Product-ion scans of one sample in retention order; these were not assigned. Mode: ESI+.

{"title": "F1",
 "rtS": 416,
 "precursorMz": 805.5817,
 "mz_values": [86.0972, 184.0735, 502.3344, 506.3689, 508.3816, 603.5377, 622.4874, 663.4523, 663.4921, 746.5020, 746.5288, 746.5712, 747.5987, 765.4732, 770.5846, 802.5749, 803.0225, 805.5753],
 "intensity_values": [1, 2, 11, 6, 1, 2, 4, 2, 1, 4, 2, 1, 1, 3, 1, 1, 1, 100]}

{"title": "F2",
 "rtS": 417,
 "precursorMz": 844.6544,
 "mz_values": [184.0735, 785.5377, 786.6025, 836.6238, 844.6421],
 "intensity_values": [17, 1, 100, 2, 25]}

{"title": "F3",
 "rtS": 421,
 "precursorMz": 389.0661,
 "mz_values": [116.9684, 134.9789, 152.9906, 195.0363, 268.9633, 329.0073, 371.0548, 389.0676],
 "intensity_values": [32, 4, 2, 100, 1, 2, 17, 5]}

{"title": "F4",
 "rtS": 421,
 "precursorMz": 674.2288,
 "mz_values": [493.1777, 557.1660, 614.1885, 614.2375, 616.1777, 616.2151],
 "intensity_values": [6, 5, 28, 6, 100, 2]}

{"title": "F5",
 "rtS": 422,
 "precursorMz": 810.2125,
 "mz_values": [184.0736, 557.1622, 616.1778, 808.0610, 810.2083],
 "intensity_values": [10, 2, 100, 1, 99]}

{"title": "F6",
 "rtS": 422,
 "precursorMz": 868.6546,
 "mz_values": [184.0732, 616.1706, 810.6055, 868.6564],
 "intensity_values": [13, 1, 100, 22]}

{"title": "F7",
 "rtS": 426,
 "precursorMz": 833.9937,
 "mz_values": [86.0975, 124.9996, 166.0630, 184.0741, 492.3501, 510.3573, 510.3919, 650.5211, 650.5615, 746.6135, 762.6085, 774.5140, 780.6869],
 "intensity_values": [1, 10, 5, 100, 3, 11, 2, 5, 5, 3, 51, 12, 4]}

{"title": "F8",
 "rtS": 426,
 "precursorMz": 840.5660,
 "mz_values": [125.0014, 184.0743, 185.0772, 186.0774, 187.0811, 506.3494, 524.3700, 552.3471, 653.5519, 655.5648, 836.6179, 840.5734],
 "intensity_values": [6, 100, 24, 17, 3, 3, 8, 5, 3, 21, 88, 12]}

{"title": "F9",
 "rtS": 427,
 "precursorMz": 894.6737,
 "mz_values": [184.0742, 836.6188, 894.6682],
 "intensity_values": [13, 100, 16]}

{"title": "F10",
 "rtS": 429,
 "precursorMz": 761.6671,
 "mz_values": [124.9993, 184.0734, 185.0769, 186.0773, 743.6404, 759.2288],
 "intensity_values": [3, 100, 21, 9, 3, 3]}

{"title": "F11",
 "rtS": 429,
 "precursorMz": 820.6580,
 "mz_values": [184.0736, 762.6049],
 "intensity_values": [25, 100]}

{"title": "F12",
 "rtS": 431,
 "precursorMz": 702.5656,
 "mz_values": [93.0741, 95.0860, 97.1007, 239.2368, 311.2543, 313.2746, 313.2991, 339.2931, 364.2608, 390.2750, 392.2913, 438.3000, 561.5320, 684.5405],
 "intensity_values": [3, 5, 5, 2, 62, 100, 2, 79, 38, 42, 31, 7, 61, 18]}

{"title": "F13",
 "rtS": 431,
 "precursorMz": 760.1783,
 "mz_values": [71.0771, 184.0723],
 "intensity_values": [2, 100]}

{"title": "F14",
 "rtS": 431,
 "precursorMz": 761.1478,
 "mz_values": [86.1012, 184.0731, 185.0749],
 "intensity_values": [3, 100, 7]}

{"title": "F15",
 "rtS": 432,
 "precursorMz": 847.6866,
 "mz_values": [184.0726, 185.0752, 787.1292, 788.5338, 788.5955, 788.6218, 789.6188, 838.6362, 839.6212, 847.6828],
 "intensity_values": [13, 2, 2, 2, 1, 4, 100, 1, 1, 27]}

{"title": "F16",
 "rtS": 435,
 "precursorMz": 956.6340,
 "mz_values": [184.0732, 760.1729, 762.6028, 838.6335, 956.6381],
 "intensity_values": [19, 1, 100, 9, 25]}

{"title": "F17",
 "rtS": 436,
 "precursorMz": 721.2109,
 "mz_values": [253.2542, 296.2954, 327.2936, 577.7050, 579.5361, 580.5406, 718.2833],
 "intensity_values": [2, 2, 2, 1, 100, 36, 1]}

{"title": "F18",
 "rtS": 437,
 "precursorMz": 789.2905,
 "mz_values": [86.0968, 124.9991, 184.0738, 185.0760, 524.3777, 601.5167, 786.1089, 787.1277],
 "intensity_values": [1, 6, 100, 8, 3, 1, 2, 1]}

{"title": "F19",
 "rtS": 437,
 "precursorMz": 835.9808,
 "mz_values": [184.0728, 185.0775, 612.6036, 650.5995, 651.5922, 652.5940, 652.6346, 775.5787, 776.5150, 776.5848, 811.6873, 832.9836, 833.0577],
 "intensity_values": [68, 7, 4, 4, 12, 49, 5, 14, 6, 100, 6, 8, 8]}

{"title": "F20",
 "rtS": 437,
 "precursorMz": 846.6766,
 "mz_values": [184.0731, 547.4789, 549.4889, 573.4892, 661.6155, 776.5827, 787.5573, 788.6197, 829.4950, 843.9835],
 "intensity_values": [18, 2, 2, 2, 5, 2, 1, 100, 1, 2]}

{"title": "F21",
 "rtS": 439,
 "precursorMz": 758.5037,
 "mz_values": [124.9994, 184.0726, 309.2227, 327.2792, 445.2191, 488.2590, 506.2578, 578.5765, 617.5598, 715.4714, 756.0934, 756.1607, 758.5087],
 "intensity_values": [2, 75, 3, 4, 3, 3, 4, 2, 7, 20, 5, 7, 100]}

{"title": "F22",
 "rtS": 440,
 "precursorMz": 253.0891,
 "mz_values": [59.0634, 88.9370, 114.9509, 116.9680, 134.9782, 152.9887, 177.0292, 195.0356, 253.0905],
 "intensity_values": [45, 2, 3, 81, 8, 3, 1, 100, 9]}

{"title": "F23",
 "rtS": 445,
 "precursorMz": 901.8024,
 "mz_values": [340.2935, 600.5046, 601.5247, 602.5259, 603.5416, 604.5414, 621.4894, 623.4990, 633.5709, 784.5651, 784.5974, 814.6304, 832.5883, 883.7000, 884.7764, 898.8552, 898.9160, 901.8084],
 "intensity_values": [1, 2, 13, 29, 9, 18, 1, 1, 1, 1, 1, 1, 1, 1, 5, 1, 1, 100]}

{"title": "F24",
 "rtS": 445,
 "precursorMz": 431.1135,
 "mz_values": [116.9683, 134.9780, 152.9910, 195.0362, 237.0834, 309.2043, 431.1170],
 "intensity_values": [23, 4, 2, 69, 100, 1, 9]}

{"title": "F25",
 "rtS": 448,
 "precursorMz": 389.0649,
 "mz_values": [116.9687, 134.9785, 152.9896, 195.0366, 329.0093, 371.0558, 389.0652],
 "intensity_values": [32, 5, 3, 100, 2, 18, 5]}

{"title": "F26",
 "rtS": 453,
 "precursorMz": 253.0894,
 "mz_values": [59.0639, 88.9383, 114.9534, 116.9684, 134.9784, 152.9887, 195.0364, 253.0904],
 "intensity_values": [43, 3, 3, 75, 7, 3, 100, 7]}

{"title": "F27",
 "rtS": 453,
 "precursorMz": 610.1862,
 "mz_values": [73.0503, 147.0654, 207.0382, 221.0838, 266.9977, 281.0507, 313.2735, 326.9677, 337.2735, 355.0703, 371.1003, 400.9859, 415.0396, 489.0597, 575.5029, 593.1621, 608.2639, 610.1856],
 "intensity_values": [2, 3, 1, 9, 8, 11, 1, 3, 1, 53, 3, 6, 4, 2, 2, 1, 1, 100]}

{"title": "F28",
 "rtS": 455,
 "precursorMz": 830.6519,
 "mz_values": [184.0732, 625.5125, 641.5877, 647.4965, 743.4634, 770.6017, 771.4930, 771.5126, 771.5732, 772.6490, 828.0502, 830.6523],
 "intensity_values": [5, 1, 1, 2, 1, 1, 2, 1, 1, 1, 1, 100]}

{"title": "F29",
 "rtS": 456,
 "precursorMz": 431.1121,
 "mz_values": [114.9604, 116.9677, 134.9836, 152.9879, 177.0336, 195.0362, 237.0832, 413.0904, 431.1062],
 "intensity_values": [1, 17, 3, 2, 2, 58, 100, 2, 8]}

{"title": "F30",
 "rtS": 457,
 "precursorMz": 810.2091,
 "mz_values": [557.1694, 614.2358, 616.1779, 626.5916, 750.5781, 810.2062],
 "intensity_values": [3, 2, 100, 2, 4, 98]}

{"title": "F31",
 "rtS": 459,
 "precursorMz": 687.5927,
 "mz_values": [109.1015, 148.1227, 161.1290, 213.1591, 263.2346, 298.2574, 315.2679, 316.2733, 337.2771, 338.2754, 389.3047, 390.3039, 390.3177, 408.3299, 652.5460, 670.5563, 685.3987, 685.4406],
 "intensity_values": [4, 5, 4, 4, 2, 10, 8, 8, 47, 55, 26, 6, 8, 6, 55, 100, 10, 19]}

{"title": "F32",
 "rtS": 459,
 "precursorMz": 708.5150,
 "mz_values": [439.1978, 495.2507, 495.2715, 551.3281, 575.5046, 607.3879, 663.4507, 663.4807, 708.5170],
 "intensity_values": [10, 3, 12, 16, 2, 24, 36, 24, 100]}

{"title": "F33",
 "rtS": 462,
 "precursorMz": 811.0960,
 "mz_values": [86.0916, 184.0724, 558.1895, 587.5779, 587.6051, 616.1541, 616.1777, 616.2137, 617.1823, 626.5897, 627.5939, 750.5787, 751.5200, 751.5674, 751.5896, 751.6325, 808.1109],
 "intensity_values": [2, 37, 9, 4, 4, 4, 20, 4, 100, 68, 77, 60, 8, 13, 55, 12, 5]}

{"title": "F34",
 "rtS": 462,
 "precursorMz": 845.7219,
 "mz_values": [184.0729, 465.3532, 600.5257, 612.6134, 630.6310, 652.5605, 652.6055, 652.6367, 652.6598, 776.5981, 786.5510, 786.5750, 786.6165, 787.6031, 787.6730, 835.6693, 842.9156, 845.7225],
 "intensity_values": [22, 1, 2, 2, 3, 2, 34, 1, 1, 38, 2, 3, 1, 4, 100, 20, 1, 20]}

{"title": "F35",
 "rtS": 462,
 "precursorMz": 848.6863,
 "mz_values": [184.0741, 575.5113, 789.4740, 789.5691, 790.6382],
 "intensity_values": [19, 2, 1, 1, 100]}

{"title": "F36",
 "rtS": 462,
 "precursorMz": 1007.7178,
 "mz_values": [184.0741, 811.1124, 813.6887, 1007.7258],
 "intensity_values": [12, 2, 100, 22]}

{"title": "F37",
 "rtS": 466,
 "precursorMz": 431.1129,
 "mz_values": [116.9681, 134.9792, 152.9895, 195.0360, 237.0829, 431.1133],
 "intensity_values": [19, 3, 2, 64, 100, 7]}

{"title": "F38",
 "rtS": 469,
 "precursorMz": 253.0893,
 "mz_values": [59.0639, 88.9377, 114.9528, 116.9685, 134.9790, 152.9886, 195.0363, 253.0900],
 "intensity_values": [44, 3, 3, 76, 6, 3, 100, 9]}

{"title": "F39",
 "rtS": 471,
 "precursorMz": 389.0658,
 "mz_values": [116.9684, 134.9778, 152.9879, 195.0362, 329.0093, 371.0564, 389.0664],
 "intensity_values": [30, 5, 2, 100, 1, 18, 6]}

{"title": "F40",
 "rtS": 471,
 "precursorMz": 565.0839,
 "mz_values": [116.9672, 195.0355, 268.9502, 310.0343, 310.9951, 329.0089, 353.0476, 369.8913, 371.0557, 565.0841],
 "intensity_values": [3, 29, 4, 1, 5, 16, 3, 1, 100, 9]}

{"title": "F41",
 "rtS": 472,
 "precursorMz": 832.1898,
 "mz_values": [498.1365, 521.1407, 594.1746, 638.1236, 638.1597, 656.1675, 832.1874],
 "intensity_values": [1, 5, 8, 1, 22, 5, 100]}

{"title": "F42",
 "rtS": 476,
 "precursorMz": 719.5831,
 "mz_values": [147.1160, 184.0724, 315.1942, 350.2260, 351.2233, 369.3574, 370.3565, 604.5419, 659.4420, 701.5764, 719.5868],
 "intensity_values": [2, 5, 5, 10, 8, 10, 4, 2, 5, 7, 100]}

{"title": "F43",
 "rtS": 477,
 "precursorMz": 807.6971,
 "mz_values": [125.0013, 184.0744, 378.3772, 387.2906, 388.2940, 420.3329, 421.3316, 600.6005, 618.6183, 624.6285, 666.5955, 748.5693, 748.6230, 783.6786, 789.6008, 801.6870, 805.0316, 807.6948],
 "intensity_values": [1, 10, 1, 2, 2, 2, 2, 1, 1, 7, 1, 1, 23, 2, 2, 3, 1, 100]}

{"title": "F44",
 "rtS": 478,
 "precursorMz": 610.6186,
 "mz_values": [59.0627, 313.2750, 575.5135],
 "intensity_values": [5, 27, 100]}

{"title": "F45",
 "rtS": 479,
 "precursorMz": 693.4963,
 "mz_values": [295.1966, 313.2061, 321.2094, 339.2134, 339.2900, 377.2397, 395.2555, 573.4700, 577.4596, 617.5082, 633.1761, 633.2214, 633.4789, 691.3730, 693.5048],
 "intensity_values": [9, 3, 38, 1, 1, 10, 2, 3, 1, 1, 3, 1, 64, 1, 100]}

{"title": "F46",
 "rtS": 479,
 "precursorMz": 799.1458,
 "mz_values": [195.0368, 217.0181, 393.0396, 411.0491, 411.1272, 587.0635, 605.0784, 605.1269, 781.0969],
 "intensity_values": [3, 52, 2, 100, 2, 13, 28, 2, 12]}

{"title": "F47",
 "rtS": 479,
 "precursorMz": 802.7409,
 "mz_values": [124.9998, 184.0740, 185.0765, 784.6799, 800.1494],
 "intensity_values": [3, 100, 22, 7, 5]}

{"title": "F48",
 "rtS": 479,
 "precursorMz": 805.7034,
 "mz_values": [125.0009, 184.0730, 185.0766, 186.0789, 187.0823, 508.4157, 606.5643, 622.4993, 661.6196, 745.4616, 745.4995, 746.4858, 784.6884, 802.6713, 802.6823, 802.7063, 803.1525, 805.7004],
 "intensity_values": [1, 41, 12, 6, 3, 1, 1, 1, 1, 2, 1, 3, 2, 3, 1, 1, 2, 100]}

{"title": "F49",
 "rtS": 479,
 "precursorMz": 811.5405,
 "mz_values": [184.0733, 185.0784, 217.0179, 262.2505, 558.1671, 613.6194, 616.1790, 617.1811, 617.5142, 631.6174, 752.5931, 793.6786, 809.0558, 811.5354],
 "intensity_values": [25, 3, 49, 1, 2, 2, 6, 44, 100, 4, 2, 7, 1, 21]}

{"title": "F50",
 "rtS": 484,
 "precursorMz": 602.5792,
 "mz_values": [199.0742, 236.2377, 250.2543, 252.2721, 262.2534, 264.2684, 270.2245, 272.2557, 280.2663, 282.2873, 340.3613, 572.5842, 584.5770, 600.6333, 602.5869],
 "intensity_values": [2, 2, 2, 1, 29, 8, 1, 1, 4, 2, 1, 3, 9, 2, 100]}

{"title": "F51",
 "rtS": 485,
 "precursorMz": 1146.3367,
 "mz_values": [221.0863, 223.0648, 266.9983, 281.0529, 341.0199, 355.0709, 369.1262, 371.1019, 415.0381, 429.0877, 445.1252, 503.1071, 519.1398, 577.1418, 837.6693, 1111.2517, 1111.3010, 1146.3348],
 "intensity_values": [1, 1, 1, 3, 2, 11, 1, 13, 1, 9, 9, 3, 2, 1, 1, 1, 11, 100]}

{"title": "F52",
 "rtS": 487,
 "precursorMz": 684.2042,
 "mz_values": [147.0647, 207.0276, 221.0849, 267.0106, 281.0500, 295.1023, 341.0164, 355.0709, 400.9808, 429.0906, 445.1025, 453.9852, 489.9468, 489.9685, 489.9878, 616.1779, 638.1804, 684.2042],
 "intensity_values": [3, 2, 7, 2, 5, 1, 10, 11, 5, 29, 1, 2, 1, 2, 2, 2, 2, 100]}

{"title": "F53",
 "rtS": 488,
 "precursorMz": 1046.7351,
 "mz_values": [59.0635, 184.0777, 838.6935, 852.6839, 852.7197, 982.0292, 1029.0449, 1043.4121, 1046.7385],
 "intensity_values": [4, 1, 3, 20, 7, 2, 3, 1, 100]}

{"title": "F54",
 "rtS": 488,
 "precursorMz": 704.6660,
 "mz_values": [59.0674, 161.1351, 184.0731, 336.6961, 370.3586, 704.6765],
 "intensity_values": [9, 10, 5, 15, 23, 100]}

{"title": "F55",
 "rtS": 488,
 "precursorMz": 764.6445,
 "mz_values": [109.1014, 184.0743, 186.0794, 282.2838, 327.2847, 340.2900, 385.2780, 467.3715, 467.3998, 491.3718, 575.5037, 579.5403, 764.6347],
 "intensity_values": [2, 6, 2, 3, 2, 5, 4, 12, 7, 28, 15, 100, 89]}

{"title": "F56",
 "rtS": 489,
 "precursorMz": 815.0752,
 "mz_values": [124.9997, 184.0746, 184.0975, 185.0751, 232.9890, 264.2717, 427.0102, 427.0326, 603.0282, 603.0577, 621.0303, 621.0621, 797.0422, 797.0709, 797.0999, 797.7114, 813.1320, 815.0854],
 "intensity_values": [3, 100, 2, 7, 2, 8, 22, 1, 32, 9, 19, 9, 12, 15, 5, 8, 6, 11]}

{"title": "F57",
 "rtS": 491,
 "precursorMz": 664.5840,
 "mz_values": [245.2248, 291.2895, 337.2730, 339.2946, 367.3195, 496.2795, 496.2954, 551.3209, 552.3100, 552.3336, 607.3954, 608.3973, 629.5091, 629.5521, 629.5837, 647.5432, 647.5660, 664.5797],
 "intensity_values": [4, 3, 23, 9, 28, 19, 6, 9, 3, 13, 5, 32, 5, 100, 6, 7, 21, 100]}

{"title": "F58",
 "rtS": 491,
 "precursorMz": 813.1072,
 "mz_values": [184.0706, 618.1713, 618.2062, 619.0327, 619.0449, 619.1934, 671.6064, 788.7141, 795.0526],
 "intensity_values": [48, 45, 100, 75, 45, 33, 16, 17, 28]}

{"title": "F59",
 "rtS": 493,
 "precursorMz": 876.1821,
 "mz_values": [184.0729, 530.3569, 556.3466, 576.5181, 578.5211, 602.5301, 654.6185, 778.6155, 779.6167, 794.5978, 816.6356, 817.7117, 837.6911, 838.6852, 845.6667, 846.1736, 846.2147, 876.1833],
 "intensity_values": [3, 6, 6, 3, 3, 4, 8, 18, 13, 3, 11, 16, 30, 37, 3, 42, 3, 100]}

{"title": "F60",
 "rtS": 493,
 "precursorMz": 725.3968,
 "mz_values": [351.3629, 627.5732, 723.1409, 725.4001],
 "intensity_values": [5, 3, 6, 100]}

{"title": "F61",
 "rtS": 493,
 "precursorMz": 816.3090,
 "mz_values": [86.0983, 125.0004, 184.0734, 185.0774, 604.0336, 622.0439, 797.6920, 798.0618, 813.0869, 813.1417, 814.1221],
 "intensity_values": [3, 4, 100, 3, 4, 3, 4, 1, 2, 2, 2]}

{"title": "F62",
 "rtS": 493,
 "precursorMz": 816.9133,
 "mz_values": [86.0977, 124.9997, 184.0735, 185.0760, 798.6965, 814.1118],
 "intensity_values": [2, 4, 100, 28, 11, 10]}

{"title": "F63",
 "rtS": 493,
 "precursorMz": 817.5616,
 "mz_values": [125.0002, 184.0734, 185.0764, 186.0763, 798.7081, 799.7004, 815.1102],
 "intensity_values": [3, 100, 25, 9, 2, 4, 4]}

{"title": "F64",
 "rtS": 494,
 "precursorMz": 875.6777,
 "mz_values": [184.0719, 556.3516, 575.5084, 576.5081, 577.5193, 578.5338, 601.5242, 602.5208, 654.6301, 690.6530, 778.6198, 816.1266, 816.5894, 816.7051, 817.7139, 837.6893, 845.6699, 875.6771],
 "intensity_values": [8, 5, 9, 11, 7, 7, 5, 13, 4, 5, 12, 6, 6, 5, 28, 32, 23, 100]}

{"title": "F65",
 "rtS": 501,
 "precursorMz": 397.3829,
 "mz_values": [67.0596, 71.0874, 101.0731, 135.1113, 147.1154, 149.0228, 149.1296, 161.1357, 174.9268, 175.1535, 175.1666, 187.1520, 243.2155, 277.0288, 397.3815],
 "intensity_values": [1, 4, 6, 3, 24, 2, 2, 19, 4, 2, 2, 4, 7, 15, 100]}

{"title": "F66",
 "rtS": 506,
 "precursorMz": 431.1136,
 "mz_values": [116.9681, 134.9783, 152.9884, 195.0359, 237.0831, 413.0940, 431.1122],
 "intensity_values": [18, 4, 1, 73, 100, 1, 7]}

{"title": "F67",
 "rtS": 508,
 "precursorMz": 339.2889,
 "mz_values": [69.0718, 83.0902, 97.1031, 98.9761, 109.1036, 135.1155, 195.0374, 256.9682, 339.2882],
 "intensity_values": [4, 3, 5, 2, 3, 6, 10, 12, 100]}

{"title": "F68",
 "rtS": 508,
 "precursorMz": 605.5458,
 "mz_values": [195.0343, 217.0148, 250.2531, 252.2714, 253.2709, 264.2689, 265.2720, 282.2792, 283.2792, 340.3557, 411.0447, 575.5939, 587.5909, 587.6141, 587.6344, 603.6259, 603.6900, 605.5524],
 "intensity_values": [2, 4, 3, 8, 3, 54, 48, 10, 8, 3, 4, 2, 11, 5, 2, 4, 3, 100]}

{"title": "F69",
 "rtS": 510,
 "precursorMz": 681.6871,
 "mz_values": [59.0660, 67.0626, 263.2369, 309.0540, 383.3198, 384.3183, 407.3207, 408.3074, 408.3285, 409.3309, 496.2665, 576.5071, 605.6047, 664.4388, 664.4570],
 "intensity_values": [15, 2, 12, 4, 28, 18, 63, 10, 33, 8, 3, 100, 6, 10, 13]}

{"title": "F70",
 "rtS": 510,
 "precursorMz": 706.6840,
 "mz_values": [59.0642, 59.0782, 369.3428, 370.3550, 370.3750, 407.3071, 409.3314, 601.5258, 629.5242, 630.6370, 688.6057, 689.5895, 706.6857],
 "intensity_values": [15, 2, 1, 6, 2, 2, 3, 1, 4, 3, 1, 7, 100]}

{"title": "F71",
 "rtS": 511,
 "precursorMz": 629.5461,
 "mz_values": [99.0835, 293.1997, 293.2251, 629.5517],
 "intensity_values": [3, 4, 2, 100]}

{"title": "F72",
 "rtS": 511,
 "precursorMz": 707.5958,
 "mz_values": [59.0633, 59.0741, 109.1031, 147.1193, 165.0930, 177.0857, 191.1086, 231.1380, 369.3554, 370.3578, 427.3636, 429.3744, 441.2933, 445.3638, 602.5275, 629.5542],
 "intensity_values": [18, 9, 17, 15, 53, 16, 17, 19, 24, 32, 100, 96, 60, 22, 81, 21]}

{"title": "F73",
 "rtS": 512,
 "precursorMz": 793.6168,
 "mz_values": [197.0803, 365.2191, 369.3798, 491.3682, 492.3828, 493.4194, 494.3966, 496.4085, 520.4065, 520.4643, 547.4780, 578.5325, 604.5406, 608.5597, 727.5651, 733.5596, 775.5942, 793.6215],
 "intensity_values": [7, 1, 1, 5, 5, 2, 19, 5, 8, 2, 2, 2, 7, 2, 8, 5, 2, 100]}

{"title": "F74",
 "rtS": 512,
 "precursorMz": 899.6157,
 "mz_values": [116.9695, 195.0360, 369.3676, 575.5032, 599.5008, 600.5042, 600.5258, 601.5106, 601.5328, 602.5289, 704.5762, 848.6966, 881.6044, 882.7337, 882.7596, 882.7852, 882.8280, 899.6133],
 "intensity_values": [5, 52, 4, 3, 7, 6, 3, 4, 2, 17, 2, 15, 19, 3, 2, 2, 2, 100]}

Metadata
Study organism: Homo sapiens/Rattus norvegicus
Study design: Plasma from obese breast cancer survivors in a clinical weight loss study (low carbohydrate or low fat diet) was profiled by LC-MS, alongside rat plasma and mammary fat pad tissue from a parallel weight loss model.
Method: QTOF positive mode
Title: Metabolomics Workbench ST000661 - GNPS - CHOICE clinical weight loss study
